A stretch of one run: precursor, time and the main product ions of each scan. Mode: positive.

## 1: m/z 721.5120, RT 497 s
      M/Z Abundance
===================
  721.506       100
  359.258         8
  184.073        19

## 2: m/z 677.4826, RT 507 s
      M/Z Abundance
===================
  677.480       100
  184.073        15

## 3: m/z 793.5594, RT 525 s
      M/Z Abundance
===================
  793.566       100
  651.537         5
  649.524         5
  605.550         4
  185.073         6
  184.074        73

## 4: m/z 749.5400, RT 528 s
      M/Z Abundance
===================
  749.540       100
  747.615         2
  746.614         2
  607.526         2
  386.282         2
  385.274        12
  364.264         3
  360.263         2
  359.257         5
  185.078         5
  184.073        42

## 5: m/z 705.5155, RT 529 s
      M/Z Abundance
===================
  705.513       100
  703.427         2
  185.074         2
  184.072        40

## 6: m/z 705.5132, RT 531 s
      M/Z Abundance
===================
  705.512       100
  185.074         4
  184.073        63

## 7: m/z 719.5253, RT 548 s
      M/Z Abundance
===================
  719.528       100
  677.453         2
  666.477         3
  583.497         3
  577.519         3
  576.511         5
  575.502        16
  542.503         3
  360.261         4
  359.258         5
  335.258         7
  184.073        29
  135.116         3

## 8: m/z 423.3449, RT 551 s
      M/Z Abundance
===================
  423.342       100
  184.071        14

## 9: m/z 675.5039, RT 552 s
      M/Z Abundance
===================
  675.501       100
  423.348         3
  365.137         3
  184.074        10

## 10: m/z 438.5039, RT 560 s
      M/Z Abundance
===================
  438.504       100
  184.069         4

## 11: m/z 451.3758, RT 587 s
      M/Z Abundance
===================
  451.377       100
  184.074         3

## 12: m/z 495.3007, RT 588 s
      M/Z Abundance
===================
  495.569        23
  495.299       100
  494.568        55

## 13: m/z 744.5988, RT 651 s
      M/Z Abundance
===================
  741.562         5
  727.594         5
  726.585        12
  705.484         4
  601.521         8
  600.511         9
  565.541        10
  564.537        23
  548.535         8
  547.530        15
  546.526        35
  535.519         5
  534.524        12
  300.290        10
  282.280        18
  265.270        19
  264.269       100
  253.270         4
  252.269        20
  185.077         8
  184.073        75

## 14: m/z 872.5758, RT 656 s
      M/Z Abundance
===================
  872.576       100
  870.596         2
  870.097         3
  823.546         3
  707.451         6
  649.423         4
  601.521         3
  591.372         4
  533.323         6
  475.288         5
  417.251         2
  261.173         2
  203.128         3
  190.901         4
  157.126         2
   99.082         2

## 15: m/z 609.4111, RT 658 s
      M/Z Abundance
===================
  609.411       100
  409.268         5
  250.252         7
  236.240         5

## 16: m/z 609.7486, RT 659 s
      M/Z Abundance
===================
  609.746       100
  607.499         7
  563.383         4
  339.290         6
  236.238         5

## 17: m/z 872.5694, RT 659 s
      M/Z Abundance
===================
  872.579       100
  870.090         6
  708.461         4
  707.455         4
  591.366         6
  475.272         5
  417.238         5
  203.054         4
  190.905         5
  184.075         4

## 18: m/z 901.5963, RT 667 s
      M/Z Abundance
===================
  901.598       100
  899.621         3
  881.573         2
  823.536         4
  766.490         2
  765.506         4
  708.458         2
  707.457         3
  707.410         2
  649.415         3
  601.519         4
  591.378         4
  533.331         5
  475.285         3
  417.248         3
  359.208         3
  305.977         3
  200.122         2
  184.073         4
  157.129         2
   87.046         3

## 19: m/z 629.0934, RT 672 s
      M/Z Abundance
===================
  629.095       100
  621.429         2
  525.350         2
  467.310         3
  447.289         3
  409.262         3
  380.252         3

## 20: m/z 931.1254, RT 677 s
      M/Z Abundance
===================
  931.119       100
  928.638         6
  928.146         5
  823.519         3
  765.496         4
  707.464         4
  707.433         4
  649.416         4
  592.373         3
  591.375         6
  533.324         7
  475.288         5
  200.121         3
  157.120         3
   87.043         5

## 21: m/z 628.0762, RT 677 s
      M/Z Abundance
===================
  628.076       100
  612.745        10
  505.320         8

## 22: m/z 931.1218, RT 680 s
      M/Z Abundance
===================
  931.120       100
  929.145         6
  928.653         4
  928.135         5
  823.535         3
  766.480         4
  707.453         3
  533.329         5
  475.289         3
  417.243         4
  305.982         4

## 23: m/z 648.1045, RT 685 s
      M/Z Abundance
===================
  648.104       100
  632.421         3
  621.418         5
  496.334         4
  447.290         3
  438.283         3
  389.248         3
  351.229         5
  337.103         7
  264.273         4
  135.002         3

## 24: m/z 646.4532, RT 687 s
      M/Z Abundance
===================
  644.088        47
  643.434        45
  621.424        72
  587.515        37
  586.516       100
  563.380        61
  510.327        35
  505.336        62
  496.328        44
  467.316        55
  452.277        35
  447.302        41
  438.291        51
  409.766        40
  409.266        86
  389.251        44
  337.097        46

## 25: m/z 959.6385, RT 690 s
      M/Z Abundance
===================
  959.638       100
  957.662         3
  823.535         5
  790.539         4
  707.457         7
  650.415         3
  649.417         3
  533.326         4
  475.284         3
  200.120         5
  157.122         5
  115.077         3
   87.047         3

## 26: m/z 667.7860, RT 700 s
      M/Z Abundance
===================
  667.785       100
  651.774         3
  651.440         6
  589.366         3
  475.289         3
  438.786         3
  438.291         3
  417.242         4
  371.237         3
  157.101         3

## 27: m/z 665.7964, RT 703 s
      M/Z Abundance
===================
  663.449       100
  663.123        65
  652.105        41
  651.777        81
  651.439        96
  649.409        48
  591.381        41
  583.393        42
  563.373        55
  533.329        52
  525.350        44
  496.323        70
  481.308        56
  475.288        81
  467.812        52
  467.305        48
  452.290        70
  447.283        41
  438.290        60
  423.275        46
  417.245        49
  389.255        95
  186.127        43
  158.964        50
  135.002        88
  117.093        58
   87.045        59

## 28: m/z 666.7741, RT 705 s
      M/Z Abundance
===================
  666.771       100
  663.456         4
  652.106         4
  651.775        10
  651.441         6
  621.416         6
  563.376         4
  533.333         4
  510.310         4
  497.345         5
  496.836         3
  496.328         4
  452.278         3
  447.295        10
  438.782         4
  438.288         8
  417.244         5
  380.249         5
  157.103         4
  135.003         9

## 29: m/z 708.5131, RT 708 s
      M/Z Abundance
===================
  708.509        11
  706.152         6
  705.792        10
  705.464         6
  665.471         7
  664.456        39
  663.454       100
  608.394        44
  607.390        98
  553.339         6
  552.334        30
  552.284         5
  551.326        90
  496.269        15
  495.266        64
  439.202         8
  135.004         7

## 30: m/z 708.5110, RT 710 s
      M/Z Abundance
===================
  708.513        10
  665.463        13
  664.457        46
  663.456        85
  609.398        12
  608.394        47
  607.391       100
  607.314         5
  553.333         7
  552.333        33
  551.330       100
  496.272        18
  495.267        65
  439.202        12

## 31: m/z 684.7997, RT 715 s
      M/Z Abundance
===================
  682.465        63
  671.453        87
  671.123       100
  670.773        74
  649.417        40
  568.374        38
  539.339        39
  533.335        73
  475.291        58
  423.266        55
  365.239        33

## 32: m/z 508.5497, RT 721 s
      M/Z Abundance
===================
  508.549       100
  492.556         3
  284.302         7
  256.260         3
  135.003        10

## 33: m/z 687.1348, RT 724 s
      M/Z Abundance
===================
  687.136       100
  685.434         9
  617.502         2
  616.501         5
  615.499         7
  505.335         3
  467.314         3
  438.298         3
  409.775         2
  409.267         4
  389.258         3
  371.252         2
  175.134         3

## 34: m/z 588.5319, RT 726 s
      M/Z Abundance
===================
  588.532       100
  135.002         2

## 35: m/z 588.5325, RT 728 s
      M/Z Abundance
===================
  588.534       100
  135.004         2

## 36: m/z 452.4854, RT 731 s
      M/Z Abundance
===================
  452.482       100
  200.200         7
  135.003        13

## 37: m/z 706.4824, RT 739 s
      M/Z Abundance
===================
  706.484       100
  704.506         9
  690.808         4
  690.465         4
  467.306         4
  409.269         3
  389.253         4
  186.123         5
  135.004         6

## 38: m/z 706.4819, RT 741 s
      M/Z Abundance
===================
  706.483       100
  704.499         6
  467.313         3
  438.282         4
  135.005         6

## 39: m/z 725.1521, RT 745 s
      M/Z Abundance
===================
  725.147       100
  709.812         6
  709.473         7
  706.481         6
  706.143         6
  705.453         4
  685.432        12
  533.327         5
  510.326         5
  452.786         5
  452.280         5
  135.001         5
   90.978         5

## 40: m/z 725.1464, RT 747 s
      M/Z Abundance
===================
  725.145       100
  709.801         6
  709.470         7
  707.451         5
  706.812         7
  706.494         5
  685.438         7
  649.413         4
  533.335         4
  481.319         5
  475.296         4
  452.285         5
  417.245         5
  394.238         6
  184.073         5
  135.002         4

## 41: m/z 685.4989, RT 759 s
      M/Z Abundance
===================
  683.433         5
  619.525         7
  618.514        47
  617.512       100
  337.107         5
  135.001         9
   90.976         7

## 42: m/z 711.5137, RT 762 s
      M/Z Abundance
===================
  645.536         6
  644.533        37
  643.527       100

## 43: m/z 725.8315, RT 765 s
      M/Z Abundance
===================
  725.831       100
  685.446         9
  592.500         5
  591.498         7
  467.308         6
  409.763         4
  135.004         6
  132.983         5

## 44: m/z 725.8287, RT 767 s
      M/Z Abundance
===================
  725.830       100
  685.438         9
  592.495         6
  591.494        17
  467.310         4
  447.302         4
  135.004        10

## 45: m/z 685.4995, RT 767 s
      M/Z Abundance
===================
  619.527         7
  618.518        50
  617.512       100

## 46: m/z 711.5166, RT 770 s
      M/Z Abundance
===================
  645.533        12
  644.532        57
  643.527       100

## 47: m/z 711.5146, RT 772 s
      M/Z Abundance
===================
  711.522        13
  645.525         8
  644.531        39
  643.527       100
  361.266         4

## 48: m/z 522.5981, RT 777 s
      M/Z Abundance
===================
  522.598       100
  381.326         5
  135.000         9

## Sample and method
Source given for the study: food metagenome
MS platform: maXis
Study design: A test dataset of diverse food samples (plant, meat, dairy, fish, processed foods) analysed by untargeted LC-MS/MS for a food ontology and metabolomics workshop. Each run is a different food item; no experimental intervention is designed.
Preparation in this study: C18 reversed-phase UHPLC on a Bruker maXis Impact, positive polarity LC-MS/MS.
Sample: method: maXis Impact C18 RP-UHPLC positive mode; material: grilled beef NY strip USDA prime Costco; setting: food
Data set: GFOP CMI workshop test data
Keywords: CMI workshop
